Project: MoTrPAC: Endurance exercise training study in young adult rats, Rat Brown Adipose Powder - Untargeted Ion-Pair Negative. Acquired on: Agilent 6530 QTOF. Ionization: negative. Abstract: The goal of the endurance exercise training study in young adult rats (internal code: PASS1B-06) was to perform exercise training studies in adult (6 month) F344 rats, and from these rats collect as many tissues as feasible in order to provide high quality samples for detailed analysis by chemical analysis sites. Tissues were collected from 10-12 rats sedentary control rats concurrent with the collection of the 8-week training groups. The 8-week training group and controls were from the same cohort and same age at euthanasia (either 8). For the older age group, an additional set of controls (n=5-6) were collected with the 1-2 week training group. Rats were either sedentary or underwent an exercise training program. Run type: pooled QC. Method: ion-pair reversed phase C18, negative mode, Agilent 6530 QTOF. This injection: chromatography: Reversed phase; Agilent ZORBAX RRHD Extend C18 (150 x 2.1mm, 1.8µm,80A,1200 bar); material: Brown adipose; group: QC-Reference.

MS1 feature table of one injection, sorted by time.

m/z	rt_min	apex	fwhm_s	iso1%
430.022	1.81	1.8e3	12	-
470.039	1.83	7.4e3	10	-
375.135	1.83	4.9e3	8	-
552.043	1.83	4.3e3	10	38
570.014	1.83	3.8e3	10	55
464.021	1.83	3.8e3	9	-
646.001	1.83	3.7e3	11	-
490.008	1.83	3.2e3	10	-
408.005	1.83	2.3e3	16	-
497.036	1.83	2.0e3	7	-
532.928	1.83	2.0e3	12	-
594.027	1.83	1.8e3	7	-
546.024	1.84	3.2e3	15	-
647.995	1.84	2.2e3	11	55
727.997	1.84	1.9e3	10	-
467.934	1.84	1.8e3	7	-
523.980	1.86	2.4e3	13	-
599.961	1.86	1.8e3	14	-
581.972	1.86	1.7e3	7	-
716.953	1.88	1.8e3	10	-
576.942	1.89	3.4e3	19	-
492.944	1.89	2.9e3	18	-
219.978	1.89	2.8e3	27	-
245.034	1.89	1.8e3	28	-
231.979	1.89	1.8e3	21	-
578.939	1.89	1.7e3	4	-
118.928	1.89	1.7e3	36	-
143.992	1.91	6.7e3	27	-
516.954	1.91	5.3e3	23	-
340.995	1.91	3.2e3	27	-
440.968	1.91	2.0e3	19	-
520.969	1.91	1.7e3	6	-
659.947	1.91	1.7e3	19	-
610.906	1.93	2.2e3	17	-
540.993	1.93	1.8e3	16	-
1062.019	1.94	6.7e3	4	-
955.972	1.94	6.4e3	4	-
1035.936	1.94	5.6e3	4	-
1155.975	1.94	5.3e3	4	-
1079.941	1.94	4.7e3	4	-
318.975	1.94	3.6e3	25	-
644.987	1.94	3.2e3	15	-
119.036	1.94	2.8e3	9	-
805.981	1.94	1.8e3	9	-
422.998	1.96	5.0e3	22	-
552.889	1.96	2.3e3	17	-
632.890	1.96	2.1e3	21	-
652.925	1.96	2.0e3	15	-
482.983	1.98	5.0e3	21	-
305.023	1.98	4.2e3	28	-
627.017	1.98	3.2e3	19	-
374.927	1.98	2.8e3	20	-
554.875	1.98	2.6e3	17	-
494.937	1.98	2.1e3	24	-
878.958	1.98	2.0e3	14	-
270.943	1.98	1.8e3	24	-
596.950	1.98	1.7e3	15	-
316.979	1.99	6.8e3	35	24
387.027	1.99	4.9e3	27	-
434.951	1.99	4.2e3	25	-
592.939	1.99	4.0e3	17	33
703.003	1.99	3.6e3	16	-
714.959	1.99	2.9e3	22	-
334.975	1.99	2.9e3	15	-
732.935	1.99	2.8e3	15	-
532.923	1.99	2.8e3	16	54
321.019	1.99	2.5e3	11	-
396.875	1.99	2.4e3	18	-
518.950	1.99	2.3e3	24	-
600.956	1.99	2.0e3	23	-
696.923	1.99	2.0e3	16	-
802.975	1.99	1.9e3	26	-
814.938	1.99	1.8e3	26	-
232.999	1.99	1.8e3	10	-
598.957	2.01	3.6e3	19	-
662.985	2.01	3.2e3	19	-
616.922	2.01	3.0e3	17	-
296.900	2.01	2.9e3	18	-
614.924	2.01	2.9e3	18	-
550.889	2.01	2.8e3	19	-
410.948	2.01	2.5e3	8	-
674.940	2.01	2.4e3	19	-
639.968	2.01	2.2e3	23	-
774.914	2.01	1.9e3	15	-
730.842	2.01	1.8e3	5	-
690.912	2.01	1.8e3	22	-
533.013	2.01	1.8e3	13	-
529.921	2.01	1.7e3	11	-
590.939	2.01	1.7e3	11	-
392.965	2.03	6.7e3	30	22
621.001	2.03	5.9e3	17	-
492.954	2.03	4.3e3	13	-
510.935	2.03	4.1e3	15	-
632.956	2.03	3.5e3	20	-
490.965	2.03	3.5e3	9	37
496.970	2.03	3.1e3	8	-
315.002	2.03	2.9e3	9	-
378.904	2.03	2.9e3	15	-
614.983	2.03	2.3e3	20	-
587.002	2.03	2.1e3	14	-
454.912	2.03	2.1e3	5	-
634.953	2.03	2.0e3	15	-
550.954	2.03	2.0e3	24	-
532.976	2.03	1.9e3	7	-
554.973	2.03	1.8e3	24	-
234.866	2.03	1.8e3	22	-
736.939	2.03	1.7e3	9	-
398.872	2.03	1.7e3	10	-
708.880	2.03	1.7e3	14	-
314.872	2.03	1.7e3	16	-
638.974	2.04	6.4e3	20	28
545.015	2.04	6.1e3	18	-
397.004	2.04	6.0e3	11	-
574.951	2.04	6.0e3	23	38
135.031	2.04	5.9e3	11	-
416.976	2.04	5.5e3	16	-
498.982	2.04	5.1e3	22	-
580.984	2.04	4.4e3	19	-
505.000	2.04	3.7e3	20	-
414.977	2.04	3.5e3	7	-
250.972	2.04	3.1e3	11	-
572.962	2.04	2.9e3	10	-
223.020	2.04	2.9e3	30	-
478.997	2.04	2.8e3	10	-
368.920	2.04	2.6e3	25	-
352.946	2.04	2.5e3	21	-
252.969	2.04	2.4e3	10	-
436.945	2.04	2.4e3	26	-
680.960	2.04	2.2e3	18	-
698.934	2.04	2.2e3	14	-
293.020	2.04	2.1e3	11	-
450.924	2.04	2.1e3	19	-
650.932	2.04	2.0e3	18	-
232.976	2.04	1.9e3	29	-
577.943	2.04	1.9e3	20	-
220.008	2.04	1.8e3	13	-
370.923	2.04	1.7e3	28	-
636.975	2.04	1.7e3	16	-
612.908	2.04	1.7e3	15	-
816.928	2.04	1.7e3	14	-
562.987	2.06	6.0e3	18	30
720.976	2.06	4.0e3	18	34
332.976	2.06	3.3e3	11	-
658.943	2.06	3.1e3	20	-
534.921	2.06	2.6e3	23	-
796.962	2.06	2.5e3	8	-
696.988	2.06	2.4e3	18	-
469.031	2.06	2.4e3	29	-
594.935	2.06	2.2e3	24	-
560.987	2.06	2.1e3	10	-
512.934	2.06	2.1e3	20	-
514.954	2.06	2.1e3	18	-
210.922	2.06	2.0e3	16	-
608.915	2.06	1.8e3	13	-
508.939	2.06	1.7e3	10	-
460.910	2.06	1.7e3	20	-
672.937	2.06	1.7e3	10	-
657.951	2.06	1.7e3	27	-
232.869	2.08	4.3e3	17	-
394.962	2.08	3.2e3	21	-
692.914	2.08	2.2e3	15	-
738.951	2.08	2.1e3	13	-
634.887	2.08	2.0e3	19	-
428.933	2.08	2.0e3	16	-
536.912	2.08	1.9e3	14	-
235.979	2.09	2.1e3	20	-
716.955	2.09	2.1e3	7	60
131.945	2.09	1.7e3	7	-
456.930	2.09	1.7e3	17	-
413.000	2.11	2.4e3	6	-
524.045	2.13	2.7e3	7	-
360.037	2.13	2.6e3	7	-
438.032	2.13	2.5e3	9	-
347.086	2.13	2.2e3	6	-
395.974	2.13	1.8e3	6	-
420.059	2.14	5.9e3	11	27
262.070	2.14	5.3e3	10	-
442.041	2.14	3.7e3	9	-
460.013	2.14	2.9e3	11	-
378.010	2.14	2.7e3	10	-
344.072	2.14	2.2e3	9	-
284.052	2.14	1.9e3	9	-
360.132	2.16	3.2e3	8	-
573.137	2.16	2.2e3	8	-
202.048	2.16	1.9e3	8	-
595.117	2.16	1.8e3	8	-
491.133	2.18	5.7e3	8	24
189.097	2.18	5.1e3	9	-
497.151	2.18	3.3e3	9	-
152.032	2.18	2.9e3	20	-
405.107	2.18	2.3e3	8	-
449.081	2.18	2.3e3	6	-
429.099	2.18	2.1e3	7	-
549.048	2.18	2.0e3	13	-
462.094	2.18	1.9e3	10	-
461.121	2.18	1.8e3	6	-
524.159	2.18	1.8e3	5	-
673.109	2.18	1.7e3	4	-
383.126	2.19	7.0e3	7	-
530.188	2.19	4.7e3	7	-
136.108	2.19	4.6e3	7	-
339.163	2.19	4.3e3	6	-
306.050	2.19	4.0e3	7	-
427.102	2.19	3.8e3	7	-
568.224	2.19	3.5e3	7	-
354.083	2.19	3.1e3	9	-
473.062	2.19	2.9e3	10	42
398.061	2.19	2.8e3	8	-
392.152	2.19	2.7e3	7	-
580.169	2.19	2.3e3	7	-
513.112	2.19	2.2e3	9	-
179.056	2.19	2.1e3	5	-
551.140	2.19	2.0e3	5	-
457.181	2.19	1.9e3	7	-
531.083	2.19	1.8e3	7	-
361.141	2.19	1.7e3	6	-
511.101	2.19	1.7e3	11	-
744.178	2.19	1.7e3	5	-
415.147	2.21	6.8e3	8	-
409.130	2.21	6.7e3	8	26
486.221	2.21	6.3e3	6	-
289.184	2.21	6.1e3	7	-
562.206	2.21	3.9e3	8	-
536.212	2.21	3.5e3	4	-
492.240	2.21	2.4e3	5	-
310.121	2.21	2.3e3	6	-
498.172	2.21	2.2e3	4	-
442.262	2.21	2.1e3	5	-
639.297	2.21	2.1e3	5	-
617.108	2.21	1.9e3	6	-
250.952	2.21	1.7e3	9	-
480.202	2.22	4.6e3	6	-
430.224	2.22	2.8e3	6	-
417.064	2.22	2.6e3	7	-
509.105	2.22	2.5e3	11	-
467.047	2.22	2.2e3	26	-
524.266	2.22	2.1e3	6	-
500.167	2.22	1.7e3	7	-
522.152	2.22	1.7e3	5	-
304.103	2.24	5.4e3	8	-
600.250	2.24	2.1e3	5	-
644.209	2.24	2.0e3	8	-
451.164	2.24	1.9e3	9	-
325.042	2.26	4.9e3	7	-
236.004	2.26	4.5e3	12	-
540.106	2.26	2.4e3	25	-
380.090	2.26	2.1e3	11	-
386.108	2.26	1.8e3	9	-
480.066	2.26	1.7e3	9	-
326.988	2.27	2.8e3	15	-
424.137	2.27	2.6e3	7	-
562.992	2.27	2.4e3	9	-
692.077	2.27	2.1e3	6	-
576.939	2.27	2.1e3	7	-
267.935	2.27	2.0e3	8	-
455.996	2.27	2.0e3	12	-
621.011	2.27	1.9e3	10	-
494.071	2.27	1.8e3	9	-
430.973	2.27	1.8e3	11	-
582.010	2.27	1.7e3	12	60
556.972	2.29	4.8e3	6	-
588.028	2.29	2.3e3	10	-
492.939	2.29	2.1e3	11	-
664.013	2.29	2.0e3	6	-
434.953	2.29	2.0e3	4	-
634.064	2.31	3.1e3	26	-
545.015	2.31	3.0e3	4	-
616.092	2.31	2.8e3	17	-
505.031	2.31	2.8e3	5	-
610.072	2.31	2.8e3	13	45
483.054	2.31	2.0e3	5	-
716.066	2.31	1.9e3	7	-
615.004	2.31	1.8e3	13	-
792.048	2.31	1.8e3	6	-
552.059	2.32	5.0e3	26	-
458.103	2.32	4.7e3	25	-
628.044	2.32	3.7e3	29	-
710.048	2.32	2.6e3	18	-
476.076	2.32	2.4e3	22	-
345.991	2.32	2.2e3	17	-
523.010	2.32	2.0e3	6	-
787.137	2.32	1.9e3	20	-
620.119	2.32	1.8e3	19	-
470.056	2.34	6.8e3	25	25
534.085	2.34	5.9e3	26	-
705.135	2.34	3.0e3	11	-
629.153	2.34	2.1e3	21	-
376.099	2.36	7.1e3	23	-
605.159	2.36	4.4e3	12	-
446.067	2.36	4.0e3	23	-
617.113	2.36	3.9e3	11	-
611.180	2.36	2.7e3	10	-
696.204	2.36	2.7e3	7	63
289.080	2.36	2.6e3	23	-
179.056	2.36	2.6e3	6	-
687.162	2.36	2.4e3	19	-
394.073	2.36	2.3e3	21	-
535.200	2.36	2.3e3	11	-
368.148	2.36	2.1e3	7	-
658.164	2.36	2.1e3	8	-
564.015	2.36	2.1e3	13	-
201.906	2.36	2.0e3	20	-
781.120	2.36	2.0e3	16	-
385.049	2.36	2.0e3	15	-
670.118	2.36	2.0e3	7	-
695.208	2.36	1.7e3	6	-
600.249	2.37	6.1e3	9	-
529.176	2.37	5.8e3	10	-
536.219	2.37	5.6e3	8	32
218.111	2.37	5.1e3	8	-
618.221	2.37	4.1e3	8	-
453.194	2.37	3.9e3	9	-
368.077	2.37	3.7e3	12	-
535.110	2.37	3.7e3	8	-
625.201	2.37	3.6e3	9	-
747.307	2.37	3.6e3	7	-
200.057	2.37	3.5e3	12	-
606.181	2.37	3.2e3	8	-
771.297	2.37	2.8e3	5	-
303.044	2.37	2.7e3	5	-
505.086	2.37	2.7e3	10	-
564.180	2.37	2.7e3	6	-
770.190	2.37	2.6e3	8	-
606.273	2.37	2.6e3	8	-
375.120	2.37	2.5e3	7	-
720.265	2.37	2.4e3	6	-
582.179	2.37	2.2e3	6	-
312.069	2.37	2.0e3	19	-
592.122	2.37	1.9e3	6	-
462.132	2.37	1.8e3	5	-
539.123	2.37	1.8e3	8	-
571.160	2.37	1.8e3	6	-
918.357	2.37	1.7e3	4	-
448.195	2.39	7.7e3	7	-
541.129	2.39	7.1e3	10	28
136.108	2.39	7.0e3	8	-
423.084	2.39	7.0e3	8	-
388.052	2.39	6.8e3	22	19
549.216	2.39	6.6e3	9	29
595.339	2.39	6.6e3	6	-
402.159	2.39	6.4e3	11	-
665.303	2.39	6.2e3	6	31
671.324	2.39	5.7e3	7	-
524.266	2.39	5.6e3	7	-
454.216	2.39	5.4e3	6	-
558.164	2.39	4.8e3	6	-
601.270	2.39	4.8e3	6	-
623.133	2.39	4.5e3	11	-
310.151	2.39	4.3e3	8	-
742.396	2.39	4.3e3	6	-
576.161	2.39	4.0e3	8	44
736.378	2.39	3.9e3	5	-
588.113	2.39	3.8e3	6	42
246.029	2.39	3.8e3	13	-
677.342	2.39	3.5e3	5	-
689.296	2.39	3.5e3	6	-
760.368	2.39	3.1e3	4	-
517.139	2.39	3.0e3	11	-
415.028	2.39	2.9e3	5	-
754.346	2.39	2.9e3	5	-
776.207	2.39	2.9e3	9	-
555.235	2.39	2.8e3	9	-
818.382	2.39	2.8e3	5	-
450.193	2.39	2.8e3	6	-
599.143	2.39	2.7e3	12	-
435.039	2.39	2.6e3	7	-
448.281	2.39	2.6e3	4	-
288.181	2.39	2.5e3	6	-
748.416	2.39	2.5e3	5	-
700.228	2.39	2.5e3	8	-
741.193	2.39	2.5e3	4	-
441.055	2.39	2.5e3	6	-
708.310	2.39	2.5e3	5	-
441.258	2.39	2.3e3	4	-
277.083	2.39	2.3e3	6	-
836.352	2.39	2.3e3	4	-
716.241	2.39	2.3e3	4	-
824.401	2.39	2.2e3	4	-
221.086	2.39	2.2e3	7	-
747.207	2.39	2.0e3	4	-
317.102	2.39	2.0e3	6	-
609.290	2.39	2.0e3	4	-
603.270	2.39	2.0e3	4	-
852.192	2.39	2.0e3	7	-
677.248	2.39	1.9e3	6	-
676.132	2.39	1.9e3	7	-
707.127	2.39	1.9e3	15	-
431.081	2.39	1.8e3	6	-
435.239	2.39	1.8e3	4	-
847.282	2.39	1.8e3	6	-
729.239	2.39	1.8e3	5	-
492.092	2.39	1.8e3	8	-
690.176	2.39	1.7e3	6	-
530.198	2.41	7.6e3	8	30
612.202	2.41	6.7e3	8	26
371.188	2.41	6.6e3	8	-
561.170	2.41	6.5e3	8	38
417.066	2.41	5.7e3	9	-
383.143	2.41	5.7e3	8	29
465.146	2.41	5.1e3	8	-
